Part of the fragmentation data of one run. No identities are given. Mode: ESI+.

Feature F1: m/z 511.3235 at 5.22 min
moz = { 511.3263, 509.3198, 508.7800, 508.2926, 504.2968, 493.3250, 474.3655, 455.3246, 397.2172, 323.2598, 283.1765, 217.1473, 201.1308, 193.1238, 184.0708, 163.1468, 133.0850, 125.0916 };
height = { 100, 26, 4, 6, 5, 5, 4, 5, 4, 5, 5, 5, 5, 5, 5, 5, 6, 5 };

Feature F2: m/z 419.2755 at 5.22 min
moz = { 419.2755, 417.2976, 417.2639, 417.2290, 417.1813, 403.2460, 399.2868, 324.6614, 320.2336, 293.2074, 291.1839, 239.1457, 215.1320, 194.1253, 184.0771, 145.0987, 134.0893, 121.1035 };
height = { 100, 10, 18, 9, 6, 7, 6, 7, 8, 6, 6, 7, 6, 6, 8, 6, 6, 9 };

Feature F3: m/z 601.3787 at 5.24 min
moz = { 599.8394, 599.3726, 598.3430, 597.8286, 592.5822, 591.3335, 372.2436, 336.2199, 245.1354, 227.1244, 215.1199, 177.1107, 171.0976, 151.1097, 151.0777, 145.1024, 125.0992, 97.1059 };
height = { 6, 100, 24, 5, 5, 6, 5, 5, 6, 7, 7, 7, 5, 5, 5, 5, 7, 6 };

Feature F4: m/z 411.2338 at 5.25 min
moz = { 411.2357, 409.3162, 409.2813, 409.2311, 408.2997, 391.2281, 381.1393, 320.1456, 319.7239, 258.1193, 215.1213, 201.1429, 201.1026, 184.1085, 171.1344, 135.1149, 133.1037, 125.0971 };
height = { 100, 11, 7, 10, 5, 6, 4, 4, 4, 4, 5, 6, 4, 4, 4, 6, 6, 3 };

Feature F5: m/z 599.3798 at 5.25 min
moz = { 599.3752, 597.3528, 596.3265, 494.3078, 309.2253, 293.2120, 287.1429, 227.1272, 209.1465, 201.1112, 199.1330, 175.1466, 165.1280, 121.1017, 109.1022, 107.0831, 101.0592, 87.0464 };
height = { 100, 16, 11, 5, 6, 12, 6, 9, 6, 5, 6, 5, 7, 5, 5, 7, 5, 5 };

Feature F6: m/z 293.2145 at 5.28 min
moz = { 293.2119, 291.1978, 291.1312, 277.1894, 275.2016, 249.2406, 196.1463, 173.1372, 167.0979, 165.1345, 160.0894, 155.1460, 154.1365, 151.1080, 127.1151, 125.0938, 123.0688, 123.0443 };
height = { 100, 17, 10, 16, 17, 14, 13, 11, 9, 12, 9, 10, 9, 10, 9, 10, 10, 11 };

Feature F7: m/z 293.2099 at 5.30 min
moz = { 293.2131, 291.0705, 277.2287, 261.0878, 247.1475, 245.1793, 235.0630, 221.1285, 206.1953, 205.0526, 183.1012, 148.0803, 141.0867, 129.0702, 128.9579, 123.0673, 117.0726, 107.0894 };
height = { 100, 8, 9, 10, 7, 7, 13, 9, 13, 8, 10, 7, 11, 8, 7, 7, 8, 7 };

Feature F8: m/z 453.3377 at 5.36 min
moz = { 453.3321, 451.3152, 437.2898, 435.3237, 423.1764, 418.2924, 405.1574, 369.1634, 351.1358, 300.0795, 199.1373, 173.1326, 147.0800, 138.1079, 135.1195, 123.1173, 119.0838, 81.0736 };
height = { 100, 13, 23, 15, 14, 12, 14, 13, 19, 13, 18, 12, 18, 14, 16, 14, 15, 16 };

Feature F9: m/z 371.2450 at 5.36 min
moz = { 371.2439, 369.3195, 369.1993, 354.2532, 351.1605, 293.2149, 283.1748, 257.1499, 247.9283, 227.1239, 225.1166, 217.1212, 191.1098, 189.1135, 171.1049, 127.1135, 125.0940, 83.0872 };
height = { 100, 8, 9, 4, 4, 4, 4, 4, 4, 8, 4, 4, 5, 6, 6, 13, 9, 3 };

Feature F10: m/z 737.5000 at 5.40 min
moz = { 737.5062, 735.9244, 735.4856, 735.4269, 734.9156, 734.4076, 733.9247, 733.4524, 733.4006, 377.2289, 321.1822, 259.1550, 215.1276, 211.1333, 177.1019, 165.0911, 133.0841, 89.0614 };
height = { 100, 4, 23, 17, 10, 12, 4, 5, 5, 5, 6, 5, 12, 4, 4, 4, 5, 6 };

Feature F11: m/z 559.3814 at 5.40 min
moz = { 559.3777, 557.3667, 557.3258, 557.2567, 556.3160, 542.3446, 540.3482, 539.3466, 445.2549, 309.1248, 293.2051, 291.1916, 215.1272, 151.1136, 137.0953, 133.0852, 95.0845, 82.0710 };
height = { 100, 18, 18, 4, 7, 4, 4, 5, 4, 4, 4, 5, 5, 5, 4, 6, 4, 5 };

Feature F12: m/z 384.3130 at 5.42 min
moz = { 384.3116, 374.2218, 368.3172, 367.3026, 366.3004, 353.2354, 327.1543, 323.2541, 281.2065, 211.1530, 209.1173, 154.0908, 127.1144, 106.0851, 97.0619, 95.0876, 93.0664, 88.0737 };
height = { 100, 4, 3, 17, 50, 3, 3, 8, 3, 5, 4, 3, 4, 27, 4, 3, 5, 9 };

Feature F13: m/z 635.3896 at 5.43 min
moz = { 633.8633, 633.3674, 632.8839, 632.3892, 632.3380, 619.3658, 609.3443, 325.2705, 317.2742, 259.1520, 215.1282, 199.1330, 183.1291, 177.1079, 172.1425, 171.1375, 135.0784, 133.0854 };
height = { 58, 100, 28, 21, 17, 16, 16, 20, 18, 16, 49, 22, 17, 20, 23, 63, 20, 38 };

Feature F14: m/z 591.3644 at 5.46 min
moz = { 591.3690, 589.8326, 589.4066, 589.3318, 588.3437, 347.1647, 339.2595, 335.2235, 333.2112, 315.1817, 272.2119, 255.1546, 227.1331, 215.1280, 177.1116, 171.1385, 138.0902, 89.0591 };
height = { 100, 36, 45, 36, 41, 14, 12, 16, 17, 13, 11, 11, 15, 21, 16, 31, 14, 15 };

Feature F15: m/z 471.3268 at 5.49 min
moz = { 471.3300, 469.3149, 469.2536, 468.3074, 457.2931, 453.3358, 435.3250, 369.1386, 367.1829, 327.1706, 295.2270, 284.2882, 201.1305, 165.1330, 145.1023, 137.1306, 109.0999, 93.0684 };
height = { 100, 37, 7, 6, 5, 5, 6, 5, 5, 5, 5, 5, 6, 5, 5, 5, 7, 5 };

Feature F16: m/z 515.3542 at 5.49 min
moz = { 515.3550, 513.4158, 513.3410, 513.2778, 512.3239, 497.2949, 477.3150, 382.2558, 373.2416, 321.2476, 215.1306, 201.0561, 199.1348, 184.0664, 133.0823, 123.0787, 104.1095, 89.0615 };
height = { 100, 3, 54, 5, 5, 3, 3, 2, 2, 4, 3, 2, 4, 3, 3, 3, 4, 3 };

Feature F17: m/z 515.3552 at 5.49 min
moz = { 515.3539, 513.7961, 513.3381, 513.2357, 512.3381, 498.8577, 459.3027, 385.2314, 323.2521, 271.1908, 249.1846, 239.1511, 184.1210, 179.1003, 135.0845, 133.0826, 109.1007, 85.0644 };
height = { 100, 2, 43, 3, 11, 2, 2, 2, 2, 2, 2, 2, 2, 2, 2, 2, 2, 2 };

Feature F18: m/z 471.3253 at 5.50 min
moz = { 471.3279, 469.3138, 469.2586, 468.2966, 455.3494, 453.3343, 451.3154, 433.3530, 405.1654, 369.2345, 327.2110, 251.0809, 245.1432, 203.1515, 179.0359, 173.0934, 130.0877, 81.0831 };
height = { 100, 28, 6, 7, 5, 6, 7, 5, 6, 5, 5, 6, 5, 5, 5, 5, 4, 5 };

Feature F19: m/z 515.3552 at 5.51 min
moz = { 515.3533, 513.3408, 513.2606, 512.9665, 512.3453, 512.3253, 451.3171, 359.2032, 333.1443, 235.1930, 213.1235, 206.1241, 203.0380, 190.0981, 159.1180, 135.1211, 133.0852, 95.0826 };
height = { 100, 42, 3, 3, 5, 4, 3, 3, 2, 2, 3, 3, 2, 3, 3, 3, 3, 2 };

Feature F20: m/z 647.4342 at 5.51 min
moz = { 647.4328, 645.4099, 644.3912, 636.3787, 627.3991, 518.3192, 477.2654, 437.2383, 333.1997, 323.2712, 318.1571, 259.1681, 215.1273, 199.1376, 171.1428, 169.1245, 133.0859, 89.0615 };
height = { 100, 35, 12, 8, 6, 6, 6, 6, 9, 7, 6, 12, 11, 7, 6, 8, 8, 8 };

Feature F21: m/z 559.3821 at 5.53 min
moz = { 559.3798, 557.8145, 557.3697, 557.2773, 556.7987, 556.3755, 523.3664, 521.3465, 371.2482, 322.2426, 321.2382, 227.1291, 177.1139, 167.1047, 165.0772, 133.0834, 119.0847, 117.0679 };
height = { 100, 4, 34, 3, 4, 4, 4, 3, 3, 3, 3, 4, 3, 3, 3, 4, 3, 3 };

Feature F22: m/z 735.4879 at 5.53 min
moz = { 735.4828, 733.9229, 733.4299, 732.9340, 732.4675, 732.4026, 731.4375, 700.4069, 678.8881, 285.1181, 277.2158, 215.1262, 201.1200, 199.1338, 189.0511, 185.1185, 133.0840, 123.0815 };
height = { 100, 7, 27, 5, 7, 9, 8, 5, 6, 5, 5, 12, 5, 14, 5, 5, 6, 5 };

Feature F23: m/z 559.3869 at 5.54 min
moz = { 559.3808, 557.3629, 556.3512, 521.3358, 439.2416, 419.2333, 415.2277, 399.2851, 353.2696, 321.2526, 317.1813, 291.1929, 279.2349, 245.1383, 227.1306, 136.0775, 133.0811, 127.1132 };
height = { 100, 69, 12, 6, 7, 7, 7, 7, 6, 7, 7, 8, 6, 8, 7, 5, 10, 8 };

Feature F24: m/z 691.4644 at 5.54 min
moz = { 691.4606, 689.9043, 689.5055, 689.4402, 689.3442, 688.9129, 688.4224, 688.3858, 679.3949, 403.2948, 237.1580, 215.1263, 195.1122, 184.0757, 177.1101, 153.0908, 133.0851, 89.0604 };
height = { 100, 8, 12, 31, 13, 14, 15, 10, 8, 7, 7, 11, 7, 7, 8, 11, 10, 10 };

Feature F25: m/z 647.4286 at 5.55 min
moz = { 647.4341, 645.8438, 645.4200, 644.8712, 644.3746, 644.0013, 581.3320, 503.2765, 489.2666, 485.2817, 365.1976, 321.2408, 259.1671, 199.1337, 197.1156, 177.1120, 125.1009, 89.0582 };
height = { 100, 11, 55, 5, 9, 6, 6, 6, 6, 6, 8, 6, 9, 9, 6, 8, 8, 8 };

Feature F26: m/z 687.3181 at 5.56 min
moz = { 685.5004, 685.4183, 684.8940, 684.4910, 684.3810, 683.9160, 671.4526, 671.4086, 526.2740, 525.2678, 497.2802, 375.2081, 325.2774, 323.2578, 215.1270, 199.1329, 139.0753, 89.0560 };
height = { 10, 100, 18, 11, 17, 13, 11, 15, 19, 20, 12, 13, 14, 11, 13, 15, 10, 20 };

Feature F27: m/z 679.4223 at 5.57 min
moz = { 679.4185, 677.8860, 677.4476, 677.4084, 676.8874, 676.3952, 675.8821, 655.3905, 491.3135, 368.1854, 337.2367, 323.2604, 229.1417, 199.1264, 169.1243, 133.0843, 89.0606, 87.0436 };
height = { 100, 3, 12, 18, 6, 9, 6, 4, 6, 3, 5, 4, 3, 8, 4, 8, 3, 3 };

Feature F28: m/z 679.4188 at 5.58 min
moz = { 679.4164, 677.8917, 677.4007, 676.9025, 676.3959, 675.8853, 666.4379, 491.3138, 466.3231, 337.2386, 333.2074, 321.2434, 215.1308, 199.1347, 184.0716, 177.1133, 133.0837, 109.1024 };
height = { 100, 5, 16, 4, 13, 5, 4, 15, 4, 4, 4, 5, 6, 8, 8, 7, 15, 4 };

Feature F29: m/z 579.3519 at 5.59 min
moz = { 579.3578, 577.3362, 576.8369, 576.3784, 576.3226, 449.2723, 335.2194, 307.2633, 275.1282, 257.1794, 237.2254, 199.1258, 183.1469, 159.1171, 153.0923, 137.1313, 135.0818, 89.0612 };
height = { 100, 54, 12, 18, 9, 9, 13, 10, 10, 8, 8, 12, 8, 9, 8, 8, 9, 9 };

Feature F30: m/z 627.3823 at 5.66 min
moz = { 627.3820, 625.8693, 625.3718, 625.3226, 625.0327, 624.8665, 624.3682, 624.0327, 542.0037, 453.3430, 307.2671, 227.1239, 215.1296, 177.1138, 133.0885, 109.0989, 107.0837, 89.0579 };
height = { 100, 11, 33, 13, 17, 24, 15, 85, 14, 13, 20, 14, 13, 26, 20, 12, 13, 14 };

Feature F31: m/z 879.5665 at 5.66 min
moz = { 879.5627, 877.5391, 876.5171, 875.4882, 772.4002, 712.4333, 707.3911, 632.3265, 465.3902, 434.2976, 308.2664, 307.2614, 281.1376, 260.1682, 215.1287, 151.1127, 133.0848, 123.1167 };
height = { 100, 18, 15, 15, 4, 5, 7, 6, 4, 4, 9, 5, 5, 7, 18, 6, 15, 7 };

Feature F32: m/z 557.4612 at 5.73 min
moz = { 557.4565, 555.3401, 541.8349, 539.4501, 537.3439, 415.2480, 323.2570, 307.2650, 261.2230, 245.1395, 217.1990, 215.1323, 200.1334, 151.1123, 133.0836, 102.0621, 89.0575, 81.0700 };
height = { 100, 43, 21, 24, 15, 15, 20, 40, 16, 14, 18, 15, 16, 24, 22, 18, 28, 26 };

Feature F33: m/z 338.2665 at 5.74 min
moz = { 338.2683, 336.2271, 336.1380, 307.2257, 306.2137, 300.1167, 293.2098, 273.0859, 272.8954, 221.0673, 209.1436, 167.1031, 165.1257, 123.1181, 121.1000, 113.0952, 97.1009, 85.1041 };
height = { 100, 8, 5, 5, 5, 5, 4, 6, 6, 7, 5, 5, 6, 5, 5, 4, 5, 5 };

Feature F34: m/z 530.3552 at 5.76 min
moz = { 528.3564, 528.3268, 527.3386, 511.3850, 403.3339, 307.2596, 263.2447, 261.1506, 239.1543, 226.2129, 215.1274, 195.1238, 177.1123, 171.1357, 135.1168, 133.0854, 125.0995, 109.0702 };
height = { 62, 45, 69, 24, 16, 83, 39, 16, 20, 15, 27, 23, 42, 22, 19, 100, 19, 16 };

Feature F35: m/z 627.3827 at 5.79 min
moz = { 627.3862, 625.8521, 625.3721, 624.8757, 624.3812, 624.3557, 624.0276, 607.8952, 607.3937, 316.2841, 308.2636, 307.2598, 283.1752, 215.1301, 199.1311, 133.0876, 89.0614, 83.0848 };
height = { 100, 14, 57, 28, 27, 19, 74, 13, 18, 33, 24, 44, 12, 13, 14, 12, 16, 19 };

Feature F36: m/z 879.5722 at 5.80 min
moz = { 879.5621, 877.5418, 877.4767, 876.5374, 875.5297, 868.0390, 782.5359, 781.5262, 699.4208, 531.3641, 351.2069, 308.2674, 307.2642, 216.1290, 215.1281, 177.1112, 145.0840, 133.0837 };
height = { 100, 13, 4, 5, 6, 2, 3, 6, 3, 2, 4, 4, 3, 2, 3, 2, 2, 4 };

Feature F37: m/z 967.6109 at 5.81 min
moz = { 967.6198, 966.0441, 965.6069, 964.5770, 963.6666, 963.5833, 869.5770, 814.1081, 793.4642, 669.3750, 656.3898, 435.2509, 307.2631, 215.1317, 189.1094, 184.0738, 133.0853, 95.0848 };
height = { 100, 2, 11, 6, 3, 6, 4, 2, 2, 3, 3, 3, 4, 2, 2, 3, 2, 2 };

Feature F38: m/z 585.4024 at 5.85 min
moz = { 585.3960, 583.8576, 583.4279, 583.3530, 582.8489, 582.3503, 577.3075, 538.3184, 469.3283, 317.2089, 307.2590, 285.1996, 277.2126, 263.2377, 227.1261, 133.0833, 93.0705, 89.0583 };
height = { 100, 32, 10, 85, 17, 47, 8, 7, 7, 16, 12, 7, 7, 8, 6, 15, 10, 14 };

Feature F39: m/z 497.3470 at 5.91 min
moz = { 497.3456, 495.8099, 495.3023, 494.8018, 494.2994, 441.3128, 433.1913, 415.1587, 323.2649, 305.2422, 184.0721, 167.1060, 165.1292, 135.1149, 133.0867, 121.0998, 89.0569, 81.0659 };
height = { 100, 3, 10, 9, 8, 4, 4, 2, 3, 3, 4, 3, 2, 3, 6, 5, 4, 6 };

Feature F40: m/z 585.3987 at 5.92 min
moz = { 585.3975, 583.8524, 583.3538, 582.8495, 582.3525, 568.3419, 324.2642, 323.2596, 307.2614, 279.2320, 199.1310, 159.1263, 151.0706, 145.0866, 133.0870, 119.0831, 101.0609, 89.0586 };
height = { 100, 2, 19, 12, 21, 2, 2, 2, 7, 5, 2, 2, 2, 2, 2, 2, 4, 3 };

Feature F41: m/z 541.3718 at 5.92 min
moz = { 541.3693, 539.3423, 539.3273, 538.8184, 538.3281, 521.3337, 427.2407, 307.2684, 259.2002, 243.1201, 209.1583, 177.1130, 169.0756, 141.0917, 133.0875, 117.0894, 109.1025, 89.0567 };
height = { 100, 9, 8, 8, 10, 3, 2, 9, 2, 2, 2, 3, 2, 2, 3, 2, 2, 3 };

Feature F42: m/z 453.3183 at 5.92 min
moz = { 453.3200, 451.3297, 451.2682, 435.3203, 307.2585, 194.1072, 175.1084, 173.1326, 163.1020, 149.1306, 149.0986, 137.0953, 133.0859, 131.0867, 119.0855, 107.0838, 95.0862, 81.0704 };
height = { 100, 5, 5, 4, 5, 5, 4, 5, 4, 3, 8, 5, 5, 4, 6, 5, 8, 5 };

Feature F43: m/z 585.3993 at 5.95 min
moz = { 585.3976, 583.8522, 583.3666, 582.8487, 582.3614, 576.8489, 467.2971, 323.2589, 307.2589, 279.2298, 263.2122, 245.0702, 215.1268, 193.1170, 177.1121, 153.1280, 133.0844, 89.0591 };
height = { 100, 4, 15, 14, 23, 3, 3, 5, 9, 2, 2, 2, 3, 2, 3, 3, 6, 3 };

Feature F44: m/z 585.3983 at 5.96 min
moz = { 585.3975, 583.3641, 582.8477, 582.3522, 581.3180, 567.3442, 567.3048, 537.2894, 513.3271, 323.2545, 307.2666, 293.2080, 277.0931, 233.2243, 188.0995, 187.1266, 149.1339, 113.0563 };
height = { 100, 13, 9, 25, 2, 2, 2, 3, 2, 3, 5, 2, 2, 2, 2, 2, 2, 2 };

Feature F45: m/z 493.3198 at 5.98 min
moz = { 493.3135, 491.3312, 491.2847, 490.3105, 475.3792, 473.3772, 455.3404, 441.3803, 413.3363, 307.2621, 283.1819, 279.2130, 243.1588, 199.1787, 131.0863, 125.0985, 121.0999, 99.0630 };
height = { 100, 13, 9, 6, 7, 13, 11, 7, 7, 27, 6, 6, 7, 6, 8, 6, 8, 7 };

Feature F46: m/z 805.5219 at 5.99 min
moz = { 805.5267, 803.9902, 803.4575, 802.5034, 801.9466, 801.5880, 801.4893, 794.4344, 632.8876, 626.3746, 511.3339, 433.1882, 307.2658, 271.1512, 201.1177, 189.1234, 133.0857, 89.0587 };
height = { 100, 7, 21, 20, 6, 6, 20, 5, 5, 6, 8, 6, 13, 5, 5, 5, 6, 8 };

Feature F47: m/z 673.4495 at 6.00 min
moz = { 673.4516, 671.8978, 671.4302, 670.9044, 670.4163, 669.8820, 669.4081, 657.4177, 485.3242, 481.2770, 469.3277, 468.3197, 467.3121, 343.2263, 307.2645, 199.1277, 177.1138, 133.0959 };
height = { 100, 5, 14, 9, 10, 2, 3, 2, 8, 2, 3, 3, 5, 2, 5, 3, 3, 3 };

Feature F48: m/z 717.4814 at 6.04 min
moz = { 717.4748, 715.4409, 714.4424, 677.4062, 661.4522, 659.4149, 625.3514, 419.2239, 415.1811, 348.2031, 338.2096, 337.6671, 337.2129, 308.2643, 307.2657, 215.1222, 193.1374, 147.1152 };
height = { 100, 9, 8, 2, 3, 2, 2, 3, 2, 2, 2, 2, 3, 2, 7, 5, 2, 2 };

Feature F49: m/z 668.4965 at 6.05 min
moz = { 668.4916, 666.8876, 666.4172, 666.3685, 665.4256, 665.3831, 664.8878, 653.4218, 634.4551, 633.4528, 326.2842, 307.2637, 221.1406, 215.1281, 177.1142, 133.1001, 133.0839, 89.0615 };
height = { 100, 17, 36, 41, 46, 66, 17, 20, 19, 29, 18, 97, 18, 26, 26, 19, 35, 32 };

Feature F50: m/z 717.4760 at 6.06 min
moz = { 717.4752, 715.9225, 715.4521, 714.9209, 714.4296, 713.9824, 713.9172, 713.4519, 679.4932, 446.2531, 383.2219, 307.2621, 259.1566, 245.1371, 215.1269, 177.1199, 133.0866, 89.0629 };
height = { 100, 3, 13, 3, 8, 3, 4, 3, 3, 3, 4, 12, 3, 3, 6, 3, 5, 5 };

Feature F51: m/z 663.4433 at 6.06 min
moz = { 661.9105, 661.4430, 661.3981, 660.4509, 660.3869, 507.2961, 475.3423, 457.3299, 323.2579, 321.2444, 307.2657, 223.1317, 215.1358, 211.1353, 188.1014, 184.0727, 163.1110, 133.0864 };
height = { 28, 83, 100, 21, 41, 15, 24, 17, 18, 20, 41, 45, 18, 21, 15, 17, 18, 30 };

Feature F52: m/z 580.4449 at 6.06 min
moz = { 580.4398, 578.3698, 577.3444, 570.3322, 561.3397, 545.4014, 453.2140, 403.7671, 308.2657, 307.2645, 291.2338, 283.1885, 239.1934, 179.1815, 133.0872, 121.0997, 111.1189, 89.0660 };
height = { 9, 18, 30, 11, 13, 58, 14, 14, 22, 100, 18, 16, 12, 10, 14, 15, 10, 10 };

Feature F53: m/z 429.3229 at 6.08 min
moz = { 429.3199, 427.3129, 427.2730, 411.3395, 410.3260, 323.2581, 307.2598, 280.1406, 277.2208, 221.1370, 209.1223, 197.1437, 193.1273, 167.1323, 154.0881, 142.0851, 136.1247, 79.0550 };
height = { 100, 18, 8, 9, 20, 8, 12, 6, 7, 7, 9, 6, 8, 7, 8, 8, 7, 7 };

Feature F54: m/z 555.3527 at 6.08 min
moz = { 555.3483, 553.3475, 552.3243, 538.3410, 537.3885, 537.3358, 535.3315, 419.2654, 327.1943, 307.2634, 249.1602, 227.1967, 180.1100, 177.1066, 149.1313, 135.1165, 89.0584, 81.0687 };
height = { 100, 39, 9, 14, 11, 71, 13, 15, 10, 14, 10, 11, 10, 9, 11, 9, 10, 12 };

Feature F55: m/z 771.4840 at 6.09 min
moz = { 771.4858, 769.8828, 769.4622, 768.9752, 768.5159, 768.4551, 767.9279, 508.2865, 506.2963, 307.2683, 267.1450, 227.1989, 215.1309, 201.1109, 199.1303, 133.0840, 109.1022, 89.0551 };
height = { 100, 6, 19, 18, 10, 9, 6, 6, 7, 6, 5, 7, 10, 6, 6, 13, 6, 6 };

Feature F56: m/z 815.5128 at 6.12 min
moz = { 815.5118, 813.9824, 813.5587, 813.4684, 812.9652, 812.5002, 811.9988, 811.5201, 770.5579, 743.4233, 729.3912, 503.7410, 271.1528, 227.1281, 201.1153, 199.1322, 187.1129, 133.0883 };
height = { 100, 4, 3, 6, 2, 6, 2, 3, 2, 2, 2, 2, 2, 2, 2, 3, 2, 2 };

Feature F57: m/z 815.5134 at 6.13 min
moz = { 815.5114, 813.9955, 813.5573, 813.5035, 812.4813, 811.9822, 811.5559, 797.4592, 795.5229, 743.4054, 731.4071, 730.4107, 729.4570, 729.3917, 325.2794, 321.2428, 215.1270, 133.0867 };
height = { 100, 2, 1, 3, 2, 1, 4, 1, 1, 1, 1, 1, 1, 2, 1, 1, 2, 1 };

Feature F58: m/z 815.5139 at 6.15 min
moz = { 815.5145, 813.5355, 813.4943, 812.9597, 812.5579, 812.4743, 811.5573, 811.4569, 730.3929, 729.4037, 463.2510, 375.2014, 325.2792, 287.1477, 215.1266, 215.0920, 199.0936, 133.0838 };
height = { 100, 1, 1, 1, 3, 1, 4, 1, 1, 3, 1, 1, 1, 1, 1, 1, 1, 1 };

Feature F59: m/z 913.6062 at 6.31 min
moz = { 913.6077, 911.5932, 911.4948, 910.6625, 910.6204, 910.5190, 909.6514, 909.5475, 827.4829, 696.4081, 548.9315, 340.1485, 321.2537, 216.1295, 215.1204, 189.1107, 134.0941, 89.0605 };
height = { 100, 2, 1, 2, 2, 1, 3, 1, 1, 1, 1, 1, 1, 1, 1, 1, 1, 1 };

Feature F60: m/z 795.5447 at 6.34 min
moz = { 795.5446, 793.5312, 793.4435, 792.5961, 792.5369, 791.6047, 791.5209, 215.1300, 133.0856, 89.0588 };
height = { 100, 4, 1, 1, 1, 2, 2, 1, 1, 1 };

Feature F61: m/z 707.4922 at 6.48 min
moz = { 707.4921, 704.5466 };
height = { 100, 1 };

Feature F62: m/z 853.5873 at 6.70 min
moz = { 853.5858, 851.5938, 851.5383, 850.6387, 849.6348, 553.3427, 215.1277, 158.0434, 123.1159, 89.0591 };
height = { 100, 1, 1, 1, 3, 1, 1, 1, 1, 1 };

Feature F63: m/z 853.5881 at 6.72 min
moz = { 853.5851, 851.5677, 851.5314, 850.6456, 849.6340, 849.5333, 464.2946, 325.2691, 241.1414, 89.0603 };
height = { 100, 1, 1, 1, 2, 1, 1, 1, 1, 1 };

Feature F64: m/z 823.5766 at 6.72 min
moz = { 823.5753, 821.5410, 821.0105, 820.6318, 820.5204, 820.0167, 819.6245, 819.5288, 805.9012, 455.2429, 416.1916, 311.2546, 270.3201, 235.1418, 219.1247, 215.1268, 203.1116, 89.0527 };
height = { 100, 2, 1, 1, 1, 4, 2, 2, 1, 1, 1, 1, 1, 1, 1, 1, 1, 1 };

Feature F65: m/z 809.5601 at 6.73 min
moz = { 809.5597, 807.5508, 806.6131, 805.6096, 805.4936, 788.5900, 215.1266, 161.1199, 133.0835, 89.0592 };
height = { 100, 1, 2, 3, 1, 1, 1, 1, 1, 1 };

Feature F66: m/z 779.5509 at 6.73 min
moz = { 779.5500, 777.5321, 777.4781, 777.0001, 776.5944, 776.4938, 775.9896, 775.5976, 775.4977, 508.3289, 271.2495, 270.3144, 215.1299, 133.0832, 89.0583 };
height = { 100, 2, 1, 1, 1, 1, 4, 2, 3, 1, 1, 1, 1, 1, 1 };

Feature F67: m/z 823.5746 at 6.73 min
moz = { 823.5756, 821.6424, 821.5585, 821.4791, 821.0134, 820.6240, 820.5458, 820.0003, 819.6295, 819.5199, 803.6081, 270.3127, 215.1285, 199.1308, 177.1293, 89.0576 };
height = { 100, 1, 3, 1, 1, 1, 1, 2, 2, 1, 1, 1, 1, 1, 1, 1 };

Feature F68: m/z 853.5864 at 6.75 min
moz = { 853.5871, 851.6586, 851.5705, 850.6322, 850.5546, 849.6319, 849.5396, 215.1272, 213.1494, 133.0869, 89.0599 };
height = { 100, 1, 1, 1, 1, 2, 1, 1, 1, 1, 1 };

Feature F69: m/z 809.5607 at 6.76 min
moz = { 809.5588, 807.5627, 807.5234, 806.6108, 805.6002, 805.5370, 133.0827, 89.0593 };
height = { 100, 1, 1, 1, 2, 1, 1, 1 };

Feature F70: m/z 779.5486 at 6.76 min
moz = { 779.5474, 777.6104, 777.5264, 776.9934, 776.5803, 776.5114, 776.4167, 775.9938, 775.5873, 775.4842, 477.6718, 133.0842, 89.0603, 87.0481 };
height = { 100, 1, 1, 2, 1, 1, 1, 4, 1, 2, 1, 1, 1, 1 };

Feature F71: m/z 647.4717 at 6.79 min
moz = { 647.4698, 645.4533, 644.9189, 644.5248, 644.4153, 643.9144, 631.4476, 270.3148, 221.1435, 191.1393, 177.1130, 133.0846, 131.1018, 124.0809, 103.0748, 89.0592, 87.0420, 85.1002 };
height = { 100, 5, 3, 1, 10, 12, 1, 1, 1, 1, 1, 2, 1, 1, 1, 4, 1, 1 };

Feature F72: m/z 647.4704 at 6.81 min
moz = { 647.4708, 645.4373, 644.9084, 644.5372, 644.4164, 643.9142, 643.4041, 257.2495, 177.1118, 133.0852, 89.0598, 87.0424, 85.1011 };
height = { 100, 2, 2, 1, 9, 15, 1, 1, 1, 2, 3, 1, 1 };

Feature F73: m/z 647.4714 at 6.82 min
moz = { 647.4716, 645.4564, 644.9177, 644.4152, 643.9160, 643.4037, 177.1114, 133.0835, 89.0588, 87.0428 };
height = { 100, 3, 3, 9, 14, 1, 2, 2, 2, 1 };

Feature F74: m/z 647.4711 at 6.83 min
moz = { 647.4695, 645.8978, 645.4559, 644.9199, 644.5219, 644.4184, 643.9152, 643.4227, 271.2633, 177.1082, 133.0850, 89.0597 };
height = { 100, 1, 2, 2, 1, 11, 13, 1, 1, 1, 1, 2 };
